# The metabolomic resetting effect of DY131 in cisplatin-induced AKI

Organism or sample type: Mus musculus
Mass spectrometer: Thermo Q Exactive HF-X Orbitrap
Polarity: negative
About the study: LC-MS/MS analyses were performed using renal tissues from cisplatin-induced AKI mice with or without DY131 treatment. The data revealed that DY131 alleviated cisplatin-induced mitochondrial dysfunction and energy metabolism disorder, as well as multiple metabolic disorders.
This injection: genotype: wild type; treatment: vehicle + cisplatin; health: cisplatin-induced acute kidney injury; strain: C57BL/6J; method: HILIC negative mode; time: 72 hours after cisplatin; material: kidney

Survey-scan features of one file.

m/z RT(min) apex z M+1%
299.101 6.48 4.3e4 - -
360.035 6.48 1.9e4 - -
173.008 6.50 1.1e5 - -
445.131 6.50 4.1e4 - -
297.003 6.50 3.1e4 - -
189.978 6.50 2.0e4 - -
115.039 6.52 2.0e5 - -
164.038 6.52 5.4e4 - -
325.184 6.52 1.7e4 - -
187.097 6.53 3.5e4 - -
102.055 6.55 1.8e5 - -
179.037 6.55 7.0e4 - -
192.066 6.55 1.6e4 - -
308.098 6.56 1.9e5 - -
214.071 6.58 2.5e5 - -
227.064 6.58 1.9e5 - -
171.102 6.58 9.5e4 - -
109.039 6.58 7.5e4 - -
323.037 6.58 5.2e4 - -
206.154 6.58 3.8e4 - -
168.102 6.58 2.4e4 - -
143.070 6.59 2.3e5 - -
216.087 6.59 2.2e5 - -
291.130 6.59 1.3e5 - -
167.043 6.59 1.1e5 - -
125.034 6.59 7.9e4 - -
481.164 6.59 7.8e4 - -
329.086 6.59 4.5e4 - -
303.051 6.59 3.9e4 - -
395.115 6.59 2.5e4 - -
250.144 6.59 2.4e4 - -
327.180 6.61 4.6e4 - -
137.023 6.61 4.1e4 - -
241.216 6.61 2.1e4 - -
206.048 6.62 5.6e4 - -
163.024 6.62 2.7e4 - -
293.176 6.62 2.5e4 - -
377.059 6.64 7.7e4 - -
210.007 6.64 6.6e4 - -
309.170 6.64 4.3e4 - -
221.066 6.64 3.8e4 - -
211.082 6.64 2.7e4 - -
71.013 6.65 4.0e4 - -
249.054 6.65 2.9e4 - -
100.003 6.65 2.7e4 - -
169.061 6.65 2.3e4 - -
245.113 6.67 1.1e5 - -
174.991 6.67 4.6e4 - -
184.061 6.67 2.7e4 - -
79.956 6.67 2.6e4 - -
113.034 6.69 1.0e5 - -
129.055 6.69 8.9e4 - -
261.037 6.69 4.9e4 - -
380.062 6.70 1.0e5 - -
207.014 6.70 9.0e4 - -
156.066 6.70 6.6e4 - -
305.027 6.70 2.7e4 - -
297.243 6.70 2.4e4 - -
160.910 6.70 1.8e4 - -
185.081 6.72 3.5e4 - -
105.018 6.72 3.3e4 - -
152.001 6.73 2.7e5 - -
188.103 6.73 4.0e4 - -
93.033 6.73 1.8e4 - -
253.009 6.76 1.1e5 - -
157.122 6.76 7.2e4 - -
402.163 6.76 5.6e4 - -
152.995 6.78 2.3e5 - -
210.053 6.78 2.2e5 - -
78.958 6.78 1.8e5 - -
228.064 6.78 1.7e5 - -
257.042 6.78 1.5e5 - -
197.021 6.78 1.4e5 - -
256.095 6.78 1.3e5 - -
299.100 6.78 8.2e4 - -
398.120 6.78 8.1e4 - -
292.072 6.78 7.6e4 - -
256.235 6.78 7.0e4 - -
281.027 6.79 2.6e5 - -
73.028 6.79 2.2e5 - -
138.018 6.79 1.4e5 - -
176.034 6.79 4.3e4 - -
114.935 6.82 1.7e5 - -
113.023 6.84 2.4e5 - -
200.032 6.84 1.2e5 - -
171.102 6.84 1.1e5 - -
144.065 6.84 8.5e4 - -
166.983 6.84 4.2e4 - -
261.036 6.84 2.9e4 - -
367.105 6.85 1.9e5 - -
159.029 6.85 1.7e5 - -
225.061 6.85 7.5e4 - -
327.180 6.85 4.6e4 - -
201.024 6.87 1.4e5 - -
221.066 6.87 6.0e4 - -
167.996 6.87 4.1e4 - -
323.037 6.88 1.3e5 - -
273.073 6.88 8.0e4 - -
166.050 6.88 6.1e4 - -
311.168 6.88 4.4e4 - -
91.029 6.88 4.4e4 - -
140.011 6.90 2.0e5 - -
296.051 6.90 1.2e5 - -
170.045 6.90 8.3e4 - -
96.968 6.91 1.6e5 - -
539.150 6.91 9.6e4 - -
561.131 6.91 5.2e4 - -
158.081 6.91 4.4e4 - -
199.000 6.93 8.0e4 - -
159.065 6.95 4.4e4 - -
173.081 6.95 2.7e4 - -
85.028 6.96 2.1e5 - -
114.018 6.96 1.2e5 - -
207.050 6.96 9.3e4 - -
321.094 6.98 1.9e5 - -
244.013 6.98 6.9e4 - -
184.001 6.98 3.5e4 - -
168.027 6.99 2.5e5 - -
261.072 6.99 2.3e5 - -
145.560 6.99 1.8e5 - -
380.058 6.99 1.4e5 - -
337.063 6.99 1.2e5 - -
228.048 6.99 8.3e4 - -
237.035 6.99 7.4e4 - -
414.044 6.99 5.9e4 - -
353.037 6.99 3.9e4 - -
110.024 7.01 7.1e4 - -
177.039 7.02 1.3e5 - -
143.070 7.02 4.5e4 - -
131.034 7.04 1.5e5 - -
160.024 7.05 1.5e5 - -
200.056 7.07 1.2e5 - -
174.991 7.07 4.5e4 - -
125.034 7.07 2.7e4 - -
233.154 7.07 2.0e4 - -
332.171 7.08 1.9e5 - -
204.050 7.08 1.8e5 - -
189.076 7.08 1.3e5 - -
129.055 7.08 1.0e5 - -
251.061 7.08 4.7e4 - -
96.008 7.08 3.6e4 - -
297.243 7.08 2.0e4 - -
300.120 7.10 2.7e4 - -
269.212 7.10 2.2e4 - -
162.055 7.10 1.8e4 - -
287.049 7.11 9.9e4 - -
174.051 7.11 9.1e4 - -
227.067 7.11 5.2e4 - -
173.081 7.11 2.9e4 - -
86.024 7.11 2.1e4 - -
236.987 7.13 1.5e5 - -
190.035 7.13 6.6e4 - -
85.003 7.13 6.3e4 - -
314.965 7.13 5.5e4 - -
172.024 7.13 4.7e4 - -
163.024 7.13 3.3e4 - -
327.001 7.13 2.3e4 - -
108.044 7.13 1.7e4 - -
300.085 7.14 1.5e5 - -
156.990 7.14 1.1e5 - -
112.998 7.14 7.7e4 - -
619.069 7.14 4.9e4 - -
235.991 7.14 4.5e4 - -
206.154 7.14 4.4e4 - -
150.055 7.14 2.6e4 - -
100.003 7.14 2.4e4 - -
123.055 7.14 2.1e4 - -
93.033 7.14 1.7e4 - -
245.077 7.16 2.6e5 - -
226.048 7.16 1.8e5 - -
203.030 7.16 1.7e5 - -
196.985 7.16 1.3e5 - -
262.092 7.16 7.3e4 - -
261.109 7.16 7.0e4 - -
214.995 7.16 4.1e4 - -
142.050 7.18 2.3e5 - -
182.042 7.18 1.2e5 - -
118.040 7.18 2.6e4 - -
202.025 7.18 1.7e4 - -
225.149 7.18 1.6e4 - -
164.071 7.19 1.9e4 - -
167.996 7.19 1.7e4 - -
468.032 7.21 2.5e5 - -
185.081 7.21 2.5e4 - -
211.996 7.21 1.3e4 - -
159.029 7.22 3.9e4 - -
127.896 7.22 1.7e4 - -
227.201 7.22 1.5e4 - -
167.118 7.22 1.1e4 - -
239.114 7.24 2.1e5 - -
226.995 7.24 9.8e4 - -
196.993 7.24 2.5e4 - -
327.180 7.25 3.7e4 - -
193.038 7.25 3.5e4 - -
189.051 7.25 3.1e4 - -
231.062 7.25 2.9e4 - -
172.097 7.25 1.5e4 - -
418.041 7.27 7.2e4 - -
543.064 7.27 5.7e4 - -
243.027 7.27 4.3e4 - -
